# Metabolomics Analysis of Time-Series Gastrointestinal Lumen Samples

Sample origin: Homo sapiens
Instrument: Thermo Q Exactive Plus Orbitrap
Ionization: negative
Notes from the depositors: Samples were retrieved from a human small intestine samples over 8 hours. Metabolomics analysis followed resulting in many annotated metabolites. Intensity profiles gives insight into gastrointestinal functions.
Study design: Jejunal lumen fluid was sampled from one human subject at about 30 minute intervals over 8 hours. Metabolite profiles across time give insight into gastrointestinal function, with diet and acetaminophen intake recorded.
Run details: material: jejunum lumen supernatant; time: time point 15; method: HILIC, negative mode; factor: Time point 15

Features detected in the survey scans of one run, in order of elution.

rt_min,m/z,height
5.11,323.6211,1.6e5
5.11,555.2978,1.1e5
5.11,267.6298,7.1e4
5.12,140.9845,8.4e4
5.12,224.0552,1.6e5
5.13,257.0657,9.7e4
5.13,510.7532,7.8e4
5.14,132.8662,2.6e5
5.14,182.0444,2.1e5
5.14,134.8930,1.1e5
5.14,143.0332,9.0e4
5.15,508.3533,9.3e4
5.15,224.0607,1.6e5
5.16,100.9320,5.7e5
5.16,481.2429,9.0e4
5.16,65.0129,2.0e5
5.17,504.3318,1.1e5
5.17,140.9845,8.7e4
5.18,227.0549,9.4e4
5.19,115.0192,2.2e5
5.20,65.0129,1.7e5
5.20,156.0651,9.2e4
5.20,236.0553,3.8e5
5.20,446.2898,2.1e5
5.20,115.0133,1.6e5
5.20,351.0922,8.2e4
5.21,323.6211,1.2e5
5.21,201.0252,2.2e5
5.22,112.9840,3.4e5
5.22,115.0133,1.8e5
5.22,158.0192,1.7e5
5.22,140.9845,8.6e4
5.23,160.9340,1.0e5
5.23,138.0181,8.3e4
5.23,225.0685,7.1e4
5.24,61.9868,2.3e5
5.24,390.2386,2.0e5
5.24,429.0745,7.5e4
5.26,524.2672,1.8e5
5.26,239.0549,8.5e4
5.27,156.0287,7.6e4
5.28,273.0609,8.3e4
5.29,224.0606,5.3e5
5.29,112.9840,2.7e5
5.30,162.8375,1.9e5
5.31,169.8325,2.4e5
5.31,134.8930,1.1e5
5.31,96.9585,7.7e4
5.31,232.0582,7.3e4
5.31,128.0666,2.4e5
5.31,515.2651,2.3e5
5.31,160.8404,2.0e5
5.31,534.2491,1.9e5
5.31,254.6219,1.9e5
5.31,754.3941,1.4e5
5.31,256.6275,1.3e5
5.31,171.8300,1.2e5
5.31,511.7606,1.1e5
5.31,128.0696,1.1e5
5.31,512.4790,9.3e4
5.31,315.1262,8.7e4
5.32,167.8352,2.0e5
5.32,339.0920,1.2e5
5.33,197.8066,1.2e5
5.33,75.0072,1.2e5
5.33,195.8095,9.8e4
5.33,111.0071,7.6e4
5.33,277.0950,5.1e5
5.33,115.9191,1.7e5
5.33,61.9868,1.5e5
5.34,304.1139,2.3e5
5.34,60.2792,8.8e4
5.35,197.1282,9.3e4
5.35,690.4321,8.4e4
5.35,87.0072,7.9e4
5.35,103.0021,1.0e5
5.35,390.2385,9.4e4
5.35,309.1059,7.2e4
5.36,112.9840,3.3e5
5.36,203.1586,3.4e5
5.37,305.0868,1.1e5
5.38,112.9840,3.5e5
5.38,155.0334,2.6e5
5.38,115.0192,1.3e5
5.38,462.2847,3.2e5
5.38,197.0442,9.6e4
5.39,449.2531,1.7e5
5.39,140.9844,7.8e4
5.39,115.9191,2.2e5
5.39,225.0685,1.7e5
5.39,65.0129,2.1e5
5.40,506.3107,8.6e4
5.41,504.3318,3.6e5
5.41,87.0072,2.2e5
5.43,61.9868,1.9e5
5.43,363.1430,1.1e5
5.43,235.0713,1.0e5
5.43,542.2240,1.0e5
5.44,199.0711,1.3e5
5.44,116.9269,2.4e5
